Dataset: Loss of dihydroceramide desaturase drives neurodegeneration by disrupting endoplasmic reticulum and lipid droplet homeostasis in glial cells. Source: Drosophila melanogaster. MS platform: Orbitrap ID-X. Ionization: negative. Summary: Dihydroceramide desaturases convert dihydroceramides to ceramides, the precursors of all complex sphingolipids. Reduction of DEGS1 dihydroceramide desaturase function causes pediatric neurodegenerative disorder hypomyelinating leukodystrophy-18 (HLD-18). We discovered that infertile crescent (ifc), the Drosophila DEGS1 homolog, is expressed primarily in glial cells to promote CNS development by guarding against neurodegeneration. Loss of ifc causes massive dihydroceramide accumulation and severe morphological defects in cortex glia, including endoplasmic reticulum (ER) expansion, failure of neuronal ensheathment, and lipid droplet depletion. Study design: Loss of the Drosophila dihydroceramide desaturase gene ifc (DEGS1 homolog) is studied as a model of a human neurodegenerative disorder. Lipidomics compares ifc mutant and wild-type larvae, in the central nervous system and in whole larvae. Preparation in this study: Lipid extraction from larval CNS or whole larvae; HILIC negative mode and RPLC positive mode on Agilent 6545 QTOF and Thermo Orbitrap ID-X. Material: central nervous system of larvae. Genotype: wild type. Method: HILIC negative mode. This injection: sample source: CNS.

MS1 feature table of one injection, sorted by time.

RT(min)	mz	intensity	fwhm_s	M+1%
0.19	126.903	1.3e4	15	-
0.19	123.902	6.6e3	26	-
0.19	148.040	6.0e3	6	-
0.19	91.021	5.3e3	10	-
0.19	144.975	5.1e3	19	-
0.19	142.051	4.7e3	10	-
0.19	101.060	4.0e3	6	-
0.19	103.015	3.2e3	26	-
0.19	147.029	2.0e3	10	-
0.22	93.001	2.4e4	59	-
0.22	116.927	1.6e4	11	-
0.22	283.259	1.2e4	9	9
0.22	88.039	8.7e3	8	-
0.22	169.098	6.9e3	6	-
0.22	156.944	5.6e3	13	-
0.22	93.000	5.1e3	36	-
0.22	135.943	4.9e3	8	-
0.22	135.045	4.4e3	28	-
0.22	283.257	4.1e3	11	26
0.22	171.102	3.1e3	8	-
0.22	115.040	2.7e3	8	-
0.22	94.990	2.4e3	10	-
0.22	94.030	2.4e3	8	-
0.22	113.061	2.2e3	15	-
0.22	179.054	2.1e3	23	-
0.22	107.050	1.9e3	9	-
0.22	100.985	1.8e3	25	-
0.22	71.014	1.8e3	34	-
0.22	146.926	1.7e3	32	-
0.25	172.958	6.6e3	8	-
0.25	235.954	6.6e3	32	-
0.25	167.058	5.2e3	15	-
0.25	130.051	4.2e3	21	-
0.25	143.108	4.1e3	9	-
0.25	214.937	3.9e3	11	-
0.25	125.900	3.5e3	10	-
0.25	164.072	3.4e3	13	-
0.25	130.086	3.4e3	36	-
0.25	124.040	3.2e3	10	-
0.25	156.057	1.9e3	15	-
0.25	327.309	1.8e3	17	-
0.28	136.943	5.6e3	9	-
0.28	162.982	3.6e3	25	-
0.28	234.924	3.4e3	11	-
0.28	146.966	2.7e3	15	-
0.28	122.025	2.5e3	11	-
0.28	98.967	2.2e3	13	-
0.31	148.040	5.7e3	22	-
0.31	102.056	5.2e3	17	-
0.31	101.024	4.7e3	13	-
0.31	129.019	4.2e3	17	-
0.31	109.942	4.2e3	13	-
0.31	154.026	4.0e3	25	-
0.31	166.051	3.6e3	22	-
0.31	99.045	3.3e3	32	-
0.31	74.991	2.7e3	13	-
0.31	125.900	2.1e3	21	-
0.34	91.029	9.3e3	26	-
0.34	169.098	8.4e3	19	-
0.34	97.040	7.1e3	15	-
0.34	194.903	4.4e3	32	-
0.34	129.056	4.3e3	15	-
0.34	143.071	3.1e3	28	-
0.34	115.051	2.9e3	15	-
0.34	134.894	2.8e3	13	-
0.34	118.927	2.3e3	13	-
0.34	131.061	1.9e3	36	-
0.34	134.061	1.9e3	34	-
0.34	156.066	1.8e3	32	-
0.37	117.929	8.6e3	34	-
0.37	172.958	7.1e3	15	-
0.37	272.884	5.8e3	32	-
0.37	170.997	4.6e3	15	-
0.37	195.906	4.1e3	32	-
0.37	162.031	3.7e3	26	-
0.37	110.940	3.1e3	15	-
0.37	129.092	2.7e3	9	-
0.37	298.914	2.5e3	32	-
0.37	153.067	2.4e3	17	-
0.37	159.066	2.3e3	21	-
0.37	136.040	2.2e3	15	-
0.37	178.048	2.2e3	23	-
0.37	157.087	2.1e3	26	-
0.37	144.066	1.7e3	23	-
0.40	166.052	2.0e4	25	-
0.40	147.030	3.0e3	19	-
0.40	94.030	2.4e3	19	-
0.40	174.067	1.7e3	34	-
0.44	99.926	1.5e4	35	-
0.44	141.030	5.0e3	15	-
0.44	105.046	3.3e3	13	-
0.44	99.925	2.6e3	32	-
0.44	139.938	2.3e3	26	-
0.44	164.046	2.1e3	15	-
0.44	86.025	2.0e3	13	-
0.44	107.050	2.0e3	9	-
0.44	185.155	1.9e3	19	-
0.44	132.923	1.9e3	17	-
0.44	197.958	1.9e3	24	-
0.44	155.001	1.8e3	19	-
0.44	380.906	1.8e3	22	-
0.47	112.004	5.4e3	22	-
0.47	143.108	5.3e3	17	-
0.47	171.139	4.1e3	22	-
0.47	132.030	2.2e3	30	-
0.47	133.052	2.1e3	26	-
0.50	168.050	4.5e3	28	-
0.50	115.040	4.0e3	30	-
0.50	151.051	2.1e3	13	-
0.50	165.031	2.1e3	36	-
0.53	115.076	3.8e3	24	-
0.53	440.873	2.0e3	26	-
0.56	108.020	4.0e3	7	-
0.56	147.030	3.7e3	11	-
0.56	142.041	3.4e3	24	-
0.56	123.056	2.9e3	7	-
0.56	89.024	2.5e3	36	-
0.56	118.927	2.4e3	17	-
0.59	109.942	6.8e3	24	-
0.59	170.997	6.5e3	13	-
0.59	110.940	3.4e3	13	-
0.59	146.045	3.0e3	17	-
0.59	115.051	2.7e3	9	-
0.59	159.066	2.7e3	15	-
0.59	275.936	2.5e3	30	-
0.59	84.020	2.2e3	19	-
0.59	155.036	1.7e3	26	-
0.59	257.925	1.7e3	24	-
0.62	154.947	9.8e3	32	-
0.62	276.932	8.1e3	34	-
0.62	96.970	5.9e3	11	-
0.62	336.899	5.6e3	24	-
0.62	141.030	4.6e3	9	-
0.62	156.041	3.7e3	32	-
0.62	185.082	3.3e3	32	-
0.62	94.013	3.2e3	11	-
0.62	339.927	2.3e3	9	-
0.62	217.022	2.2e3	32	-
0.62	88.003	1.7e3	34	-
0.65	258.921	7.5e3	30	-
0.65	95.979	3.9e3	32	-
0.65	143.036	2.0e3	36	-
0.65	136.948	1.7e3	32	-
0.69	108.020	4.5e3	9	-
0.69	162.031	3.8e3	9	-
0.69	110.036	1.9e3	13	-
0.69	183.068	1.8e3	36	-
0.72	89.024	1.2e4	37	-
0.72	198.954	7.0e3	34	-
0.72	142.051	5.8e3	28	-
0.72	139.051	4.9e3	13	-
0.72	168.050	4.6e3	7	-
0.72	135.045	4.3e3	9	-
0.72	86.025	2.6e3	13	-
0.72	96.960	2.5e3	13	-
0.72	119.035	2.4e3	28	-
0.72	117.046	2.3e3	7	-
0.72	132.030	2.3e3	9	-
0.72	144.067	2.2e3	13	-
0.72	116.024	2.0e3	36	-
0.75	708.958	1.6e4	7	-
0.75	90.010	1.6e4	19	-
0.75	101.061	6.7e3	34	-
0.75	148.052	5.6e3	13	-
0.75	124.040	4.0e3	28	-
0.75	202.079	1.7e3	7	-
0.78	118.051	8.9e3	37	-
0.78	101.024	7.0e3	18	-
0.80	112.052	1.2e4	44	-
0.80	116.035	9.6e3	46	-
0.83	136.943	2.5e4	10	-
0.83	173.117	2.3e4	12	-
0.83	68.013	2.2e4	15	-
0.83	112.984	2.1e4	26	-
0.83	102.020	1.9e4	8	-
0.83	87.045	1.8e4	17	-
0.86	95.980	2.3e4	44	-
0.86	85.029	2.3e4	17	-
0.86	99.019	2.1e4	12	-
0.86	143.035	2.1e4	12	-
0.86	159.066	1.9e4	22	-
0.86	123.902	1.6e4	10	-
0.86	132.929	1.5e4	30	-
0.86	148.040	1.5e4	23	-
0.89	106.041	2.2e4	14	-
0.89	213.150	2.2e4	15	-
0.89	96.977	2.1e4	45	-
0.89	96.970	1.8e4	13	-
0.89	92.022	1.7e4	12	-
0.89	169.098	1.7e4	23	-
0.89	116.072	1.5e4	23	-
0.89	114.056	1.2e4	21	-
0.89	74.991	1.1e4	15	-
0.89	137.035	1.1e4	23	-
0.89	241.108	9.1e3	13	-
0.91	199.098	2.0e4	12	-
0.91	87.009	1.3e4	49	-
0.91	172.063	9.6e3	28	-
1.00	169.087	2.2e4	13	-
1.08	205.157	2.5e4	12	-
